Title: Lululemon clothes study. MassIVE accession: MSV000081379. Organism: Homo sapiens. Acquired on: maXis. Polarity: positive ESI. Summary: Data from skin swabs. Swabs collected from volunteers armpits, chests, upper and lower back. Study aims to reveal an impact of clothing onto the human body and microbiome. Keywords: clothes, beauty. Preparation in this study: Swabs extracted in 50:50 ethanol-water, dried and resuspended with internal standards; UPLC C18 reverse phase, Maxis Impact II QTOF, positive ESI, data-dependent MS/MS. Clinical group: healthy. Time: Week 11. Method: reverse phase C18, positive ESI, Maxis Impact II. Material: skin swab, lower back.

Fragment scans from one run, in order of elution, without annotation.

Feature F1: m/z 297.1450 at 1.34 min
m/z (Th)  relative abundance
297.1470  1000
295.1574  80
295.1422  103
281.1414  80
279.0550  49
278.1708  107
267.0022  112
253.1169  130
248.1168  112
236.1744  85
228.2902  49
204.8018  45
203.2004  85
191.0887  250
188.0862  161
184.1030  272
183.1617  134
183.0983  1000
182.0818  134
181.1004  98
179.1199  112
166.0773  85
154.0511  85
139.0768  107
139.0498  94
139.0346  147
136.0753  152
114.0869  147

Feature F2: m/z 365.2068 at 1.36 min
m/z (Th)  relative abundance
363.1789  36
350.1364  50
349.1408  72
348.1642  43
332.1005  40
303.0912  34
277.0325  40
257.1277  52
253.1103  47
251.1003  40
238.9613  40
235.1379  34
230.0869  60
229.1725  47
229.1032  52
224.0999  41
217.1635  40
207.1020  43
206.1032  119
205.0967  876
205.0211  34
189.0754  140
188.0997  97
188.0703  1000
188.0337  47
183.0957  41
183.0350  55
181.0734  34
173.1574  60
170.0582  43
168.1340  36
167.0724  48
146.0596  55
145.0868  36
144.0763  45
126.1038  65

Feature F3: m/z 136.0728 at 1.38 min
m/z (Th)  relative abundance
136.1171  306
136.0733  1000

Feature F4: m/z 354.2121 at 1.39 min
m/z (Th)  relative abundance
354.2155  1000
352.1479  90
352.0769  82
337.2118  120
337.1460  137
322.0916  86
312.1901  82
311.1494  133
310.1759  189
309.1924  103
307.0844  103
296.1385  142
295.1248  124
294.0790  90
292.1798  124
267.1061  107
248.1734  82
240.1017  120
240.0678  116
231.1545  124
221.1622  468
205.0953  103
202.0408  112
199.0655  77
197.0727  99
183.0978  159
172.0454  116
156.1393  77
156.0733  322
153.1354  90
140.1144  159
139.1143  124
139.0556  94
120.0485  99
110.0749  124
96.0521  137

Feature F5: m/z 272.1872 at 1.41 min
m/z (Th)  relative abundance
272.1847  142
270.2399  115
254.1665  186
254.1348  124
250.1945  292
242.1180  212
239.0938  221
235.1715  239
235.1196  301
229.0859  336
228.1276  150
217.0990  115
214.1221  248
213.1209  274
195.1318  168
183.1104  292
176.1138  203
176.0962  248
175.1100  310
172.0638  133
171.1092  195
168.1005  159
167.0693  203
159.0769  292
158.0913  239
157.0664  257
155.0835  257
153.0935  186
152.1055  292
143.1099  257
115.0966  301
114.0923  1000
113.0745  168
109.0992  212
105.0338  257

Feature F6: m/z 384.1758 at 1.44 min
m/z (Th)  relative abundance
384.1775  1000
376.1588  61
368.1449  82
341.1951  79
340.1915  77
339.2006  61
339.1505  164
338.1733  175
337.1827  63
311.1615  77
295.1833  87
294.1759  135
276.1715  63
274.1300  71
270.1386  74
235.1044  85
232.1033  77
230.1157  77
229.1546  69
229.1003  87
226.1123  101
223.0965  58
213.1180  69
197.0700  87
184.0603  58
183.1348  85
183.1034  108
182.0825  71
181.0789  79
175.0705  82
166.0798  85
157.0789  63
156.0771  127
151.0405  77
143.1123  93
110.0707  71

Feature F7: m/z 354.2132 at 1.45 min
m/z (Th)  relative abundance
354.2121  1000
336.1049  120
317.0154  108
310.1747  211
310.1178  68
308.2024  127
302.1180  96
298.0885  92
295.1662  124
294.1765  116
294.1441  84
293.2056  135
272.0666  92
262.8629  88
254.7385  72
250.1915  171
249.1248  108
248.1764  104
239.1244  80
223.1114  92
221.1633  100
217.0756  92
200.1207  159
199.0600  108
195.0651  112
166.0491  120
165.0370  76
157.0864  84
156.0827  124
146.0649  96
143.1076  124
137.0971  84
114.1401  84
110.0687  124
107.0847  131
105.0346  127

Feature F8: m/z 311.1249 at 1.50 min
m/z (Th)  relative abundance
311.1216  1000
309.2203  101
309.1222  138
303.0529  128
297.1742  229
295.2241  101
293.2325  149
293.1128  192
283.1381  122
282.1805  138
275.1595  128
266.1760  181
259.0472  160
251.1718  64
248.8699  69
246.1379  106
234.0732  80
213.1673  154
211.1484  197
199.0879  181
199.0682  128
196.1010  101
166.0848  90
157.0813  138
155.1057  122
141.1606  165
140.0460  149
139.0696  117
139.0495  186
137.1366  106
137.0573  122
135.1012  160
127.0717  117
101.0375  149
86.0989  133

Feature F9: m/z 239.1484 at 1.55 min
m/z (Th)  relative abundance
239.1505  1000
223.1144  161
222.9598  232
221.0874  134
218.0421  339
204.0871  205
203.0838  232
201.9080  116
179.1680  241
179.1200  116
177.0497  161
163.0774  411
161.1358  232
152.0728  196
133.0767  223
129.0551  161
125.0573  107
105.0686  330
105.0298  268
101.0516  232
93.0719  277
84.0802  250

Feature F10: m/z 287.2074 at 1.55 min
m/z (Th)  relative abundance
287.2105  1000
277.0560  194
270.1807  231
268.1522  250
259.0892  148
253.1771  185
252.2021  167
252.1262  204
242.9742  352
235.1503  259
228.1639  111
224.1180  213
223.0996  204
215.1347  315
211.1255  204
188.8107  56
184.1617  315
182.1541  324
173.0894  204
158.0915  241
155.0836  278
151.0773  259
143.1076  241
124.1126  315
123.0808  157
123.0455  194
116.0738  204
115.0825  343
113.0958  213
113.0619  222

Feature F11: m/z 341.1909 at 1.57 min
m/z (Th)  relative abundance
341.1885  112
339.1505  324
337.1573  95
321.1045  134
307.0847  117
298.1780  84
293.2227  134
286.0580  84
283.1787  95
277.1521  112
275.1202  117
261.1609  151
259.1342  140
245.1271  196
236.1347  101
235.0832  89
229.1328  134
224.1002  112
221.0311  95
211.1429  190
205.1126  179
199.1725  190
196.0957  179
184.0917  140
183.0996  1000
181.0836  486
163.0729  190
156.1096  112
152.0801  106
143.0862  112
114.0912  140
111.0676  162

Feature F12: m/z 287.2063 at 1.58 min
m/z (Th)  relative abundance
287.2065  1000
272.1587  132
270.1747  184
270.1288  125
268.0903  206
257.1152  250
253.1550  243
252.1531  257
245.1302  177
234.2046  184
233.1118  154
229.1560  154
228.1669  162
228.1248  279
223.0877  177
213.9854  250
208.1269  132
187.0662  206
184.1658  213
183.1564  162
183.0998  169
182.1543  206
177.1107  184
176.1077  154
175.1444  191
173.1174  228
171.0935  243
167.9845  257
159.0746  206
130.1206  169
116.0716  191
115.1060  279
114.0915  132
114.0402  140
113.0746  140
107.0616  250

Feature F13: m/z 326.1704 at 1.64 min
m/z (Th)  relative abundance
326.1733  1000
308.1713  200
307.1234  184
297.1287  240
292.1668  272
287.2147  208
278.3339  184
253.0823  224
243.1079  216
239.1250  232
237.1827  216
236.1780  192
235.0712  200
226.1142  240
212.0591  200
202.1006  216
199.0968  160
198.0948  248
197.1039  200
196.1209  216
193.0928  160
189.1202  200
168.0875  224
168.0595  248
166.0826  240
156.1072  280
156.0764  920
152.9263  248
138.1111  296
124.0897  320
115.1104  176
115.0805  208
110.0718  248
109.0661  240
99.0260  160
86.0640  232

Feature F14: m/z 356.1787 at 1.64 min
m/z (Th)  relative abundance
354.6643  333
354.2092  1000
354.1770  216
337.2234  235
324.1076  363
313.1133  226
312.1942  333
310.1803  490
310.1216  304
292.1736  245
286.0852  255
283.1991  353
281.1952  323
276.1752  265
263.1086  216
248.0387  226
243.0890  216
242.1865  245
241.1247  216
235.1139  333
231.1610  226
199.0939  226
184.0795  265
183.0991  353
183.0542  255
182.0850  304
181.0818  294
181.0524  333
176.0951  392
167.0773  304
156.0823  304
139.1110  363
136.1057  294
128.0662  255
121.0502  275
110.0719  284

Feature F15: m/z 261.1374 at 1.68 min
m/z (Th)  relative abundance
253.0853  365
246.1446  750
246.0970  539
245.0942  1000
243.1357  385
230.0630  461
227.1687  846
227.1364  365
225.1308  558
225.1192  385
225.1148  404
220.0848  385
219.1492  443
214.0350  423
208.1557  519
208.0953  443
201.0967  616
198.1096  519
185.1157  500
178.1166  461
170.0973  519
170.0584  423
167.1853  346
162.0421  365
160.0607  539
149.0817  423
144.0813  365
142.0400  692
132.1022  923
131.1152  712
130.0547  616
127.0764  346
123.0809  712
118.0539  596
102.0511  539
93.0681  750

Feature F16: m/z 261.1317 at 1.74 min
m/z (Th)  relative abundance
261.1297  1000
245.0894  45
243.1608  92
243.1199  69
242.1398  54
235.0799  84
228.1607  52
227.1687  114
227.1405  74
225.1476  62
225.1177  69
224.1626  49
220.0832  79
219.1431  57
218.1331  49
209.1470  79
207.1338  77
202.1400  57
201.0739  54
199.1245  102
188.0752  64
187.0606  69
186.0705  79
183.0997  69
181.1190  57
181.1003  69
173.0623  62
172.1761  79
167.1182  67
146.1057  82
146.0576  45
126.0584  102
125.0950  59
113.0618  102
97.1051  57
81.0314  74

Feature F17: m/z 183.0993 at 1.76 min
m/z (Th)  relative abundance
183.0989  1000
181.0254  83
177.9758  174
167.1080  153
166.1338  118
165.0900  194
165.0564  194
162.0066  181
159.9704  264
149.0963  208
145.0366  215
141.0898  174
140.9101  181
139.0675  69
130.9624  194
125.0573  250
124.0904  153
123.0795  215
119.0905  188
113.9658  146
110.9731  132
109.0660  146
107.0827  215
99.9496  222
95.0827  118

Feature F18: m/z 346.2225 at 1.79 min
m/z (Th)  relative abundance
346.2240  1000
344.1994  161
337.6799  208
330.1632  335
329.1709  174
300.1029  148
293.1336  242
289.0496  195
265.0692  154
258.1298  141
257.1659  141
242.1116  208
223.1111  174
219.0810  168
201.1161  181
199.0738  174
198.1168  154
184.0899  134
183.1022  148
177.0203  148
176.1059  174
175.1164  275
174.0994  228
170.1163  141
163.0676  181
159.0869  201
159.0442  168
145.0484  195
144.1026  154
116.0693  195
115.0845  134
114.0592  201
113.0575  208
110.0706  188
102.0902  396
101.0995  148

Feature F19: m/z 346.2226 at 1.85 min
m/z (Th)  relative abundance
346.2211  1000
336.1372  160
329.1310  146
329.0985  117
317.1461  117
305.0495  136
298.2050  117
294.1778  183
287.1330  113
286.1586  113
276.7970  230
275.1198  188
256.0589  174
245.1516  141
225.0996  136
223.0665  131
217.1545  127
209.0699  113
205.1550  127
202.1822  141
185.1099  122
177.0904  150
175.1155  113
172.0663  136
155.0511  113
146.0671  146
130.0954  178
130.0477  150
124.1235  164
123.1204  160
123.0762  131
116.0714  122
103.0936  117
102.0913  296
101.0254  108
84.0436  146

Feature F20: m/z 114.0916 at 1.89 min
m/z (Th)  relative abundance
114.0918  1000
96.0872  49

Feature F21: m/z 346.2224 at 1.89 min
m/z (Th)  relative abundance
346.2243  1000
344.6984  108
344.2216  108
344.1573  94
330.1858  112
327.9327  91
327.1290  87
310.1770  108
302.0899  98
285.1590  101
282.1939  105
257.1276  91
235.0859  101
233.0780  94
229.1193  164
215.1081  101
195.1066  94
190.0301  98
187.1055  101
181.0546  91
175.1031  112
174.1046  115
172.0663  91
169.0908  98
158.0862  87
153.0910  94
144.1440  98
139.0532  105
130.0988  217
116.0715  87
113.0617  87
112.0898  161
102.0965  304
101.0595  101
95.0767  112
86.0361  115

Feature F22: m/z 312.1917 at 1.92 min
m/z (Th)  relative abundance
312.1929  1000
310.1700  115
293.2188  141
293.1129  353
288.1023  123
267.1939  141
266.1835  313
265.1178  137
254.9957  150
251.1698  154
239.1829  137
232.8865  115
225.0966  123
222.1662  128
221.1653  229
219.1311  150
201.1246  132
197.1118  119
185.1180  101
183.1507  141
183.0591  132
183.0079  123
166.0848  137
156.0745  115
154.1226  119
149.0596  119
147.0411  132
138.0686  159
135.1105  110
133.0742  119
129.1047  132
127.1525  132
121.0400  137
111.0464  101
110.0706  225
85.0985  145

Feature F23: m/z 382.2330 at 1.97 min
m/z (Th)  relative abundance
382.2344  1000
380.2118  84
368.2062  89
364.1325  109
364.0831  81
352.1557  72
339.2521  100
331.0674  72
327.1547  89
321.1884  78
319.1394  78
292.0950  78
280.2573  75
271.8433  84
265.1571  89
237.0353  86
223.0947  139
206.0977  86
199.1472  72
197.1261  86
195.0958  86
193.0650  97
174.0812  75
167.0283  89
166.0876  81
165.0549  81
156.0781  89
155.1084  92
149.1343  111
144.1195  103
139.0464  70
123.0477  89
118.0842  86
113.0598  84
110.0706  212
102.0611  75

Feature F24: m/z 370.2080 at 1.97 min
m/z (Th)  relative abundance
368.6879  189
368.3476  273
368.1809  432
360.1533  212
352.1893  265
329.1894  250
326.1865  197
322.1765  273
310.1669  212
268.1783  197
266.1601  189
265.1571  182
259.1437  220
255.1519  182
245.1177  182
238.0942  182
228.1038  205
220.0758  235
208.0867  227
202.0920  182
199.1163  182
192.0452  295
183.0768  258
181.1433  197
173.1025  182
167.0900  220
160.1111  273
157.0797  379
156.1320  250
156.0774  1000
154.1229  273
154.0883  205
150.0998  227
139.0511  197
132.1044  205
110.0729  636

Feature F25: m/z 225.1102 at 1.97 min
m/z (Th)  relative abundance
225.1088  1000
223.0966  383
217.0757  219
210.1313  219
209.1457  305
209.0970  242
208.1441  164
208.0263  109
207.1415  234
207.1139  219
207.0939  211
197.1344  117
197.0953  258
188.1026  258
181.1192  289
180.1102  172
173.0894  203
171.1065  227
167.1051  234
166.1241  227
165.1240  227
165.0882  250
162.1384  141
161.1105  211
159.1198  234
153.0936  188
149.0979  398
148.0622  156
143.1052  242
142.0874  117
139.1121  188
134.0595  242
131.0855  148
109.0660  211
99.0398  188
97.0639  125

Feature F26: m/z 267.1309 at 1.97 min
m/z (Th)  relative abundance
267.1292  1000
260.0518  111
252.0219  170
251.1816  152
251.1595  129
251.1092  205
250.1159  94
249.1154  129
249.0588  193
249.0148  105
240.0773  170
232.1155  135
231.1456  135
209.0789  88
207.0710  70
196.1403  240
190.0908  140
179.0907  152
177.0948  146
164.1555  146
159.1122  234
158.1065  146
155.0464  117
153.0862  88
148.0597  170
142.0542  205
139.0299  170
137.0854  140
121.0939  216
120.0748  175
110.0708  158
98.9665  135
97.0522  175
95.0419  129

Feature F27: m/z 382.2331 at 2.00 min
m/z (Th)  relative abundance
382.2346  1000
374.1994  155
367.1371  155
365.2202  186
364.3112  160
364.2234  150
336.2268  402
333.1869  186
321.6811  144
319.1964  150
318.2173  335
316.1935  180
309.1472  139
289.0771  206
258.0518  273
241.1307  139
223.0971  335
223.0728  263
213.0804  160
209.1538  165
209.1279  170
209.0934  186
183.0997  330
181.0825  196
180.0594  160
175.1233  196
173.0895  191
172.1162  170
169.0962  139
168.1239  201
159.0746  170
156.0797  150
123.1162  165
113.0683  139
96.0464  165
91.0599  191

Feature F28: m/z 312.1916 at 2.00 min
m/z (Th)  relative abundance
312.1916  1000
297.1552  83
294.1784  86
291.1293  76
269.1837  83
268.1986  86
267.1840  80
267.1724  95
266.1890  138
253.1391  70
253.0948  86
248.1725  119
238.1667  101
237.1150  76
221.1675  144
208.0752  110
195.1348  73
164.0969  86
163.0730  101
156.1395  80
154.1229  83
154.0908  73
153.0764  86
151.0357  95
149.0598  113
148.0961  92
129.0144  89
128.0413  73
116.0716  92
114.0849  116
110.0708  98
103.0392  92
101.0597  70
97.0659  92
97.0404  113
85.1060  95

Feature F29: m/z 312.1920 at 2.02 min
m/z (Th)  relative abundance
312.1938  1000
310.1774  73
310.1423  65
297.1485  70
294.1851  73
293.1476  62
292.1664  70
267.1765  67
266.1833  104
252.1609  76
251.1973  98
248.1733  67
238.1649  121
234.1497  70
232.1519  67
221.1633  101
209.1365  98
195.0624  84
194.0873  67
193.1839  93
183.1036  81
182.0100  90
171.1013  76
159.0778  62
157.0765  73
154.1129  65
153.0566  101
149.0573  67
148.0888  70
147.1162  90
139.0839  73
133.0872  129
115.0867  62
110.0677  73
95.0652  110
93.0700  101

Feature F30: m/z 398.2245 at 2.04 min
m/z (Th)  relative abundance
398.2304  1000
396.1761  301
396.1154  224
382.2204  266
382.1542  203
380.2205  266
380.1558  203
363.8858  217
345.1910  196
336.1928  217
294.1819  210
291.1227  210
288.1199  252
251.1218  203
242.1803  196
242.1431  224
225.0822  210
218.1481  210
213.0979  476
213.0078  196
212.0643  196
208.0925  196
201.0629  196
197.1206  259
195.0971  301
193.1094  210
187.1059  210
168.1137  210
156.0764  461
153.0642  287
139.0934  189
139.0371  231
128.1067  189
114.1020  189
110.0730  231
87.0553  217

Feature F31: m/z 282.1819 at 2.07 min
m/z (Th)  relative abundance
282.1815  1000
272.1983  290
265.1512  391
247.1331  377
239.1866  406
231.0944  507
227.1215  493
223.0998  304
222.0747  420
221.1610  435
221.1290  449
221.0757  435
219.1421  290
214.0555  449
209.1770  522
205.1242  275
204.1243  507
197.0535  594
178.0902  551
177.1122  696
167.0619  333
159.0772  551
156.0799  522
151.1117  435
151.0775  377
139.0535  551
137.0576  362
133.0851  580
120.0836  377
116.0739  290
111.1223  449
110.0709  464
107.0869  420
99.0439  275
97.0699  464
89.0605  884

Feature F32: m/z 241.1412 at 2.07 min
m/z (Th)  relative abundance
241.1411  412
231.1216  559
229.0373  323
225.0911  588
225.0524  382
223.1361  427
223.0949  647
217.0465  412
209.1597  471
209.1367  471
207.0753  838
200.1096  382
187.1154  250
183.1030  294
182.0801  412
181.1247  456
181.0791  294
173.1420  441
167.1056  309
166.9846  353
164.0695  471
161.0702  338
155.0441  368
153.0889  382
136.0755  441
123.1177  691
116.0396  529
114.0552  323
108.0846  441
102.0915  1000
101.1098  500
98.0633  382
96.0777  441
85.0821  235

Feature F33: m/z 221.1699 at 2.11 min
m/z (Th)  relative abundance
221.1694  1000
216.1584  110
209.0157  230
189.0572  300
186.1223  130
185.0871  310
167.0721  230
167.0335  190
163.0908  250
139.0690  300
133.0607  230
125.0952  280
123.1186  680
123.0809  250
122.1063  250
102.0913  300

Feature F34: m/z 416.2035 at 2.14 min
m/z (Th)  relative abundance
416.2008  1000
414.1867  302
399.1889  173
398.2404  112
398.1912  363
392.0822  112
380.1853  108
368.0033  176
354.1873  115
353.1895  108
352.1849  349
318.1686  108
310.1842  137
308.6743  115
308.1982  367
303.0853  309
290.1919  112
282.1539  112
270.1743  144
252.1196  147
245.0925  115
239.1553  112
206.1147  108
203.0725  133
202.1401  119
201.1221  122
189.1336  119
189.0898  126
180.1060  126
176.1033  119
170.0815  108
157.0838  112
140.1120  126
130.0909  112
123.0432  130
95.0826  115

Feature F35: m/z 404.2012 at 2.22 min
m/z (Th)  relative abundance
404.2004  1000
402.2160  267
388.1803  267
386.1941  284
370.2110  276
369.2192  250
342.2037  689
330.2052  561
295.1660  354
274.1959  302
246.1331  862
239.1092  267
233.1268  259
233.0842  250
226.1490  259
219.1401  336
214.1454  457
209.0763  405
201.1163  302
188.0424  362
185.0854  267
184.1332  250
183.1131  259
181.1003  259
174.0338  293
165.0906  267
158.1181  241
155.1009  250
155.0686  250
154.1598  250
133.0513  241
129.0663  250
123.1183  276
118.0841  310
116.0629  388
113.0618  241

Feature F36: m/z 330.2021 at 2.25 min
m/z (Th)  relative abundance
330.2027  1000
313.2009  119
312.2027  143
307.1822  110
295.1681  104
294.1937  110
288.1364  81
286.1184  81
283.0914  84
277.0723  107
271.1259  104
253.1209  93
249.1670  102
243.1168  104
230.0628  84
216.1420  131
215.1376  125
215.1083  99
209.1421  107
200.1042  248
192.0727  104
188.0670  116
183.1016  99
182.0556  87
172.0403  90
170.0634  90
167.0698  284
158.0909  107
155.1133  128
154.1376  78
149.0575  251
137.1017  137
137.0592  284
136.9362  84
132.1021  87
116.0725  90

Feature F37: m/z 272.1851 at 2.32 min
m/z (Th)  relative abundance
272.1862  1000
263.1282  141
255.1286  288
236.1381  147
227.0796  136
218.1483  147
213.1294  167
212.1256  152
212.0963  115
211.0940  167
210.1522  147
209.1570  120
208.1214  126
206.0352  120
202.1026  120
195.1044  141
191.1359  141
171.1172  126
170.1521  157
167.0826  188
158.0942  110
155.1111  126
154.0811  136
144.1125  126
143.0983  157
140.1430  246
140.0652  162
139.0489  147
133.0462  173
125.0931  126
123.1190  141
123.0656  136
104.1115  110
101.0598  131
100.0772  152
95.0867  131

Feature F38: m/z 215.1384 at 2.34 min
m/z (Th)  relative abundance
209.0964  293
199.1357  307
199.0982  293
197.1178  253
195.0820  320
194.1541  360
184.0849  307
181.0818  213
179.1122  427
172.1372  240
172.1163  227
171.1041  320
167.0799  453
156.1117  400
155.1077  1000
155.0664  347
154.1279  387
152.1048  320
128.0707  307
126.1152  387
111.0887  240
110.1085  387
109.0981  773
109.0703  347
107.0849  240
105.0687  333
99.0419  267
95.0828  533
95.0672  480
85.0399  227

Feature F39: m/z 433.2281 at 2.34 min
m/z (Th)  relative abundance
433.2266  245
431.1815  80
415.2233  141
373.2017  129
372.9987  78
365.2166  99
327.1874  141
303.1427  102
302.2152  75
302.1344  689
285.1274  155
284.1236  1000
262.1404  80
257.1333  80
256.1291  201
243.1290  104
232.1782  109
231.1714  296
226.1202  90
225.1450  99
217.1991  85
217.0876  83
211.1315  75
205.1413  83
204.1413  83
203.1378  240
203.0679  153
185.0539  138
176.0642  73
175.0719  134
168.0724  92
165.0857  78
159.1174  141
127.0387  80
124.1016  85
86.0603  75

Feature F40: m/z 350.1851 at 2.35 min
m/z (Th)  relative abundance
350.1863  1000
348.2179  660
348.1765  639
348.1277  532
340.1407  532
335.0619  532
333.1617  745
333.1057  745
330.6873  660
313.1943  511
311.1606  596
306.1748  511
302.1148  681
297.0753  830
290.1585  511
274.0743  532
255.1076  511
238.1142  723
229.1639  553
212.0788  809
207.1370  617
201.0799  553
192.1503  511
192.0923  766
179.0402  639
173.1342  681
161.1023  553
159.1274  553
159.0747  809
156.0789  639
139.0535  490
123.1141  511
116.0310  617
113.0620  723
95.0672  681
76.0429  639
